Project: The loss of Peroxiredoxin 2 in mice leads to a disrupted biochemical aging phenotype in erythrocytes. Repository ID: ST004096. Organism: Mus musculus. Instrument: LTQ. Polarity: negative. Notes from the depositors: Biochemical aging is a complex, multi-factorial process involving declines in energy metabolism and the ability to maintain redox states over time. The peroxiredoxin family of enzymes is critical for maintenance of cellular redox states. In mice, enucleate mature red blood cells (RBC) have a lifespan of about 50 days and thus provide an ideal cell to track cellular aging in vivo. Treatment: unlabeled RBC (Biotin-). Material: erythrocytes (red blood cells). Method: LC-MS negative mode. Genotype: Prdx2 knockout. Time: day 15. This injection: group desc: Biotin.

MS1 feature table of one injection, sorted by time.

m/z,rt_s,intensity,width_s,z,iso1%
263.4,372,2.4e3,5,-,-
888.9,373,6.9e3,6,-,-
474.5,373,5.5e3,3,-,-
224.2,373,4.1e3,3,-,-
849.5,373,3.9e3,7,-,-
725.5,373,3.5e3,6,-,-
707.1,373,3.3e3,3,-,-
237.3,373,3.2e3,4,-,-
369.3,373,3.1e3,3,-,-
697.7,373,2.7e3,5,-,-
521.5,373,2.3e3,3,-,-
382.7,373,5.4e3,3,-,-
488.5,373,3.1e3,7,-,-
809.3,373,3.1e3,3,-,-
391.6,373,3.0e3,3,-,-
433.7,373,2.2e3,5,-,-
736.2,373,2.2e3,4,-,-
838.4,373,2.1e3,5,-,-
582.7,373,1.4e3,3,-,-
861.9,374,9.5e3,5,1,54
505.5,374,7.1e3,5,-,-
867.2,374,5.2e3,5,-,-
393.2,374,4.7e3,3,-,-
437.3,374,3.5e3,4,-,-
366.4,374,3.4e3,3,-,-
380.3,374,3.2e3,11,-,-
394.4,374,2.5e3,4,-,-
383.5,374,2.4e3,6,-,-
765.3,374,1.7e3,4,-,-
859.5,374,7.7e3,5,-,-
324.4,374,6.0e3,2,-,-
400.1,374,5.2e3,4,-,-
824.6,374,3.2e3,5,-,-
427.3,374,3.0e3,8,-,-
777.5,374,2.9e3,6,-,-
354.3,374,2.7e3,3,-,-
349.4,374,2.2e3,3,-,-
322.7,374,1.3e3,6,-,-
871.2,375,1.1e4,6,1,83
338.5,375,4.7e3,5,-,-
373.5,375,4.0e3,6,-,-
226.2,375,3.9e3,3,-,-
142.2,375,3.7e3,5,-,-
363.3,375,3.2e3,8,-,-
310.4,375,3.0e3,9,-,-
703.7,375,2.4e3,3,-,-
482.6,375,2.4e3,4,-,-
492.9,375,2.2e3,4,-,-
307.4,375,2.1e3,3,-,-
335.6,375,2.0e3,6,-,-
156.2,375,4.5e3,3,-,-
900.8,375,3.5e3,3,-,-
709.1,375,3.5e3,2,-,-
582.4,375,3.1e3,3,-,-
341.1,375,3.0e3,2,-,-
541.7,375,2.9e3,2,-,-
397.4,375,2.7e3,6,-,-
451.7,375,2.6e3,5,-,-
508.5,375,2.4e3,3,-,-
454.3,375,1.8e3,3,-,-
421.8,375,1.7e3,5,-,-
290.3,375,1.2e3,3,-,-
464.4,375,1.1e4,3,-,-
407.1,375,7.0e3,3,-,-
902.8,375,5.9e3,5,1,79
441.2,375,5.7e3,3,-,-
847.9,375,4.8e3,6,-,-
621.6,375,3.2e3,4,-,-
462.1,375,2.9e3,2,-,-
667.8,375,2.8e3,5,-,-
534.6,375,2.4e3,2,-,-
677.4,375,1.8e3,3,-,-
661.8,375,1.7e3,2,-,-
906.8,375,1.5e3,3,-,-
568.6,375,1.3e3,3,-,-
673.8,375,1.1e3,4,-,-
512.8,375,1.0e3,4,-,-
721.5,376,4.7e3,3,-,-
722.3,376,4.7e3,3,-,-
382.3,376,3.2e3,3,-,-
433.4,376,2.8e3,3,-,-
340.5,376,2.6e3,3,-,-
680.7,376,2.6e3,2,-,-
268.3,376,2.5e3,8,-,-
236.2,376,2.3e3,3,-,-
472.3,376,2.3e3,3,-,-
701.4,376,2.2e3,3,-,-
458.5,376,2.2e3,4,-,-
536.3,376,1.9e3,4,-,-
260.1,376,1.9e3,3,-,-
823.7,376,1.8e3,3,-,-
678.8,376,1.7e3,3,-,-
509.5,376,1.6e3,2,-,-
425.3,376,7.7e3,3,-,-
344.1,376,5.2e3,3,-,-
188.2,376,5.0e3,8,-,-
442.5,376,4.0e3,7,-,-
583.7,376,3.3e3,4,1,43
443.4,376,2.8e3,5,-,-
779.5,376,2.0e3,3,-,-
495.3,376,1.6e3,3,-,-
695.5,376,1.6e3,2,-,-
212.1,377,6.3e3,4,-,-
588.5,377,4.6e3,2,-,-
809.6,377,2.5e3,3,-,-
342.4,377,2.0e3,3,-,-
450.9,377,1.7e3,2,-,-
590.6,377,1.3e3,2,-,-
392.3,377,4.3e3,2,-,-
542.1,377,1.6e3,2,-,-
371.6,378,1.9e3,10,-,-
312.5,378,5.7e3,8,-,-
500.7,378,1.2e3,4,-,-
421.5,378,9.9e2,4,-,-
250.7,378,8.6e3,7,-,-
436.6,378,1.9e3,3,-,-
341.8,378,1.7e3,3,-,-
540.5,378,9.8e2,5,-,-
398.4,379,5.0e3,4,-,-
460.9,379,3.8e3,4,-,-
477.1,379,2.1e3,3,-,-
471.5,379,1.9e3,4,-,-
613.7,379,1.3e3,3,1,58
322.9,379,1.3e3,6,-,-
390.4,379,1.1e3,2,-,-
418.4,379,6.0e3,7,-,-
502.4,379,2.9e3,4,1,33
384.8,379,2.6e3,2,-,-
376.5,379,2.2e3,8,-,-
370.7,379,2.1e3,9,-,-
454.8,379,2.0e3,3,-,-
631.6,379,1.5e3,3,-,-
541.7,379,1.4e3,2,-,-
572.7,379,1.3e3,6,-,-
118.2,380,4.3e3,26,-,-
111.2,380,3.8e3,3,-,-
265.1,380,3.0e3,7,-,-
449.5,380,2.2e3,4,-,-
305.2,380,2.1e3,6,-,-
586.8,380,1.9e3,3,-,-
615.9,380,1.8e3,3,-,-
294.3,380,1.7e3,4,-,-
468.4,380,1.6e3,5,-,-
425.6,380,1.1e3,2,-,-
535.2,380,1.1e3,4,-,-
495.9,380,1.0e3,3,-,-
703.3,380,1.0e3,2,-,-
243.1,380,1.2e4,14,-,-
334.6,380,7.6e3,5,-,-
136.2,380,6.8e3,12,-,-
356.7,380,5.2e3,7,-,-
440.3,380,3.6e3,8,-,-
247.1,380,2.8e3,13,-,-
414.4,380,2.7e3,4,-,-
484.6,380,2.6e3,5,-,-
490.0,380,2.6e3,3,-,-
524.5,380,2.5e3,4,-,-
462.5,380,1.9e3,3,-,-
501.5,380,1.9e3,3,-,-
467.5,380,1.7e3,7,-,-
712.6,380,1.6e3,4,-,-
469.7,380,1.5e3,4,-,-
236.8,380,1.3e3,2,-,-
308.7,380,1.3e3,3,-,-
353.3,380,1.3e3,10,-,-
636.2,380,1.2e3,4,-,-
555.2,380,1.0e3,2,-,-
606.7,380,1.0e3,3,-,-
389.6,380,1.0e3,4,-,-
753.9,380,9.8e2,4,-,-
328.4,381,2.8e3,8,-,-
234.1,381,2.2e3,9,-,-
564.7,381,2.2e3,6,-,-
387.6,381,2.0e3,6,-,-
794.3,381,1.9e3,4,-,-
362.5,381,1.8e3,4,-,-
353.7,381,1.7e3,2,-,-
650.6,381,1.5e3,4,-,-
504.4,381,1.4e3,2,-,-
240.2,381,1.4e3,4,-,-
486.7,381,1.3e3,4,-,-
446.1,381,1.2e3,2,-,-
457.8,381,1.2e3,9,-,-
518.0,381,1.2e3,3,-,-
547.5,381,1.2e3,3,-,-
492.3,381,1.0e3,4,-,-
251.2,381,7.8e3,6,-,-
244.2,381,4.0e3,7,-,-
266.5,381,3.7e3,2,-,-
460.6,381,3.3e3,4,-,-
480.1,381,3.1e3,2,-,-
372.9,381,3.0e3,4,-,-
816.4,381,2.8e3,4,-,-
477.9,381,2.3e3,5,-,-
355.9,381,2.0e3,5,-,-
321.4,381,1.9e3,3,-,-
445.2,381,1.9e3,2,-,-
347.4,381,1.6e3,3,-,-
375.9,381,1.5e3,6,-,-
472.8,381,1.3e3,4,-,-
537.2,381,1.2e3,5,-,-
574.9,381,1.1e3,3,-,-
452.2,381,1.0e3,3,-,-
302.5,382,3.6e3,5,-,-
439.1,382,2.8e3,3,-,-
403.4,382,2.2e3,1,-,-
419.4,382,2.2e3,3,-,-
474.1,382,2.1e3,3,-,-
342.6,382,2.1e3,5,-,-
392.1,382,1.8e3,2,-,-
394.6,382,1.7e3,7,-,-
427.8,382,1.7e3,3,-,-
482.8,382,1.7e3,3,-,-
343.7,382,1.6e3,6,-,-
344.6,382,1.4e3,4,-,-
374.0,382,1.4e3,5,-,-
459.0,382,1.4e3,7,-,-
556.6,382,1.2e3,3,-,-
393.2,382,1.1e3,3,-,-
581.8,382,9.7e2,3,-,-
258.9,382,1.1e4,10,-,-
120.2,382,7.5e3,53,-,-
233.1,382,5.8e3,6,-,-
275.0,382,4.9e3,4,1,23
273.3,382,3.5e3,5,-,-
460.0,382,2.2e3,3,-,-
441.7,382,2.1e3,3,-,-
512.4,382,2.0e3,2,-,-
350.4,382,2.0e3,5,-,-
425.1,382,1.8e3,3,-,-
496.6,382,1.8e3,3,-,-
506.8,382,1.7e3,5,-,-
523.6,382,1.5e3,5,-,-
646.4,382,1.5e3,3,1,62
538.8,382,1.3e3,6,-,-
425.9,382,1.2e3,3,-,-
656.7,382,1.2e3,3,-,-
520.6,382,1.1e3,3,-,-
500.2,382,1.1e3,4,-,-
613.0,382,1.1e3,7,-,-
564.3,382,1.1e3,5,-,-
507.7,382,1.0e3,3,-,-
687.3,382,9.8e2,3,-,-
274.3,382,4.6e3,4,-,-
480.9,382,1.7e3,2,-,-
544.5,382,1.7e3,4,-,-
400.9,383,3.8e3,6,-,-
417.7,383,2.9e3,4,-,-
363.2,383,2.6e3,4,-,-
338.2,383,2.3e3,5,-,-
309.3,383,2.3e3,3,-,-
524.3,383,2.2e3,4,-,-
399.6,383,2.1e3,4,-,-
377.7,383,1.9e3,4,-,-
405.5,383,1.9e3,2,-,-
468.8,383,1.6e3,4,-,-
322.4,383,1.6e3,3,-,-
498.2,383,1.4e3,7,-,-
545.6,383,1.3e3,4,-,-
454.5,383,1.2e3,3,-,-
464.1,383,1.2e3,5,-,-
490.8,383,1.1e3,3,-,-
386.2,383,1.1e3,6,-,-
479.1,383,1.0e3,3,-,-
558.4,383,1.0e3,3,-,-
485.7,383,9.9e2,3,-,-
260.0,383,3.0e3,10,-,-
524.7,383,2.6e3,2,-,-
426.7,383,2.5e3,8,-,-
423.6,383,1.5e3,7,-,-
384.7,383,1.5e3,3,-,-
336.7,383,1.3e3,10,-,-
450.6,383,1.1e3,6,-,-
516.8,383,1.1e3,8,-,-
448.4,384,1.9e3,5,-,-
546.4,384,1.8e3,4,-,-
369.3,384,1.7e3,2,-,-
466.9,384,1.7e3,3,1,47
345.9,384,1.5e3,2,-,-
361.8,384,1.4e3,1,-,-
413.1,384,1.3e3,5,-,-
382.4,384,1.3e3,4,-,-
517.7,384,1.2e3,2,-,-
563.6,384,1.2e3,9,-,-
560.7,384,1.2e3,4,-,-
498.7,384,1.1e3,3,-,-
552.8,384,1.0e3,4,-,-
194.2,384,3.8e3,8,-,-
417.1,384,3.7e3,4,-,-
430.6,384,2.1e3,4,-,-
372.1,384,1.9e3,5,-,-
397.5,384,1.4e3,5,-,-
541.6,384,1.4e3,4,-,-
288.2,384,1.3e3,7,-,-
387.2,384,1.3e3,5,-,-
384.0,384,1.3e3,3,-,-
392.7,384,1.2e3,4,-,-
497.3,384,1.2e3,3,-,-
478.6,384,1.2e3,5,-,-
469.7,384,1.2e3,5,-,-
506.1,384,1.1e3,3,-,-
434.3,384,1.1e3,6,-,-
385.2,384,1.1e3,3,-,-
473.6,384,9.5e2,3,-,-
272.7,385,4.7e3,6,-,-
395.5,385,1.9e3,4,-,-
346.8,385,1.6e3,6,-,-
538.4,385,1.4e3,4,-,-
634.0,385,1.3e3,6,-,-
321.4,385,1.2e3,2,-,-
306.3,385,1.1e3,4,-,-
454.9,385,1.1e3,3,-,-
638.7,385,1.0e3,3,-,-
302.3,385,2.7e3,6,-,-
248.2,385,2.1e3,10,-,-
390.6,385,1.9e3,3,-,-
379.8,385,1.9e3,14,-,-
455.6,385,1.8e3,3,-,-
452.8,385,1.5e3,7,-,-
494.8,385,1.4e3,5,-,-
288.9,385,1.4e3,3,-,-
539.7,385,1.2e3,2,-,-
275.6,385,1.1e3,3,-,-
274.1,385,5.6e3,2,-,-
191.3,385,5.0e3,10,-,-
270.2,385,3.4e3,3,-,-
407.8,385,2.6e3,3,-,-
378.9,385,1.9e3,7,-,-
707.9,385,1.8e3,3,-,-
429.1,385,1.6e3,3,-,-
402.9,385,1.5e3,4,-,-
412.4,385,1.3e3,2,-,-
532.0,385,1.2e3,3,-,-
437.0,385,1.1e3,3,-,-
293.0,386,2.8e3,3,-,-
310.8,386,2.2e3,3,-,-
515.7,386,1.4e3,2,-,-
462.1,386,1.3e3,7,-,-
416.1,386,1.2e3,3,-,-
445.6,386,1.2e3,3,-,-
449.7,386,1.0e3,4,-,-
463.2,386,9.5e2,3,-,-
399.2,386,2.0e3,3,-,-
419.0,386,1.4e3,4,-,-
410.1,386,1.3e3,3,-,-
616.4,386,1.1e3,2,-,-
382.6,386,9.8e2,3,-,-
523.3,387,1.7e3,2,-,-
335.7,387,1.6e3,3,-,-
628.8,387,1.0e3,4,-,-
443.8,387,1.0e3,3,-,-
427.8,387,9.9e2,2,-,-
352.3,387,9.6e2,4,-,-
244.5,387,2.9e3,3,-,-
339.0,387,2.4e3,4,-,-
480.7,387,1.4e3,3,-,-
566.4,387,1.2e3,3,-,-
446.4,387,1.1e3,3,-,-
324.8,388,1.3e3,3,-,-
373.6,388,2.2e3,5,-,-
462.7,388,1.8e3,3,-,-
303.9,388,1.3e3,3,-,-
345.0,388,1.3e3,3,-,-
443.0,388,1.1e3,2,-,-
540.6,388,1.0e3,5,-,-
298.5,388,1.6e3,4,-,-
570.6,388,1.2e3,4,1,42
556.0,388,1.2e3,3,-,-
478.8,388,1.1e3,2,-,-
461.4,388,1.0e3,2,-,-
485.6,388,9.8e2,3,-,-
287.1,389,2.0e3,4,-,-
226.1,389,1.7e3,4,-,-
419.6,389,1.4e3,2,-,-
404.9,389,1.3e3,2,-,-
383.0,389,1.0e3,1,-,-
367.5,389,9.6e2,5,-,-
313.1,389,2.0e3,3,-,-
363.3,389,1.9e3,4,-,-
398.5,389,1.2e3,4,-,-
387.6,389,1.2e3,3,-,-
296.2,389,1.2e3,4,-,-
588.1,389,1.1e3,6,-,-
641.5,389,1.0e3,3,-,-
459.6,389,9.9e2,3,-,-
263.5,389,9.6e2,3,-,-
335.4,390,1.2e3,2,-,-
454.6,390,1.0e3,3,-,-
479.7,390,1.0e3,4,-,-
389.8,390,9.9e2,4,-,-
338.6,390,1.3e3,4,-,-
633.6,390,9.6e2,2,-,-
268.3,391,1.9e3,8,-,-
423.3,391,1.4e3,3,-,-
258.3,391,2.4e3,3,-,-
500.8,391,1.3e3,4,-,-
327.2,392,1.7e3,2,-,-
390.7,392,9.9e2,5,-,-
396.8,392,9.8e2,3,-,-
380.3,392,1.4e3,4,-,-
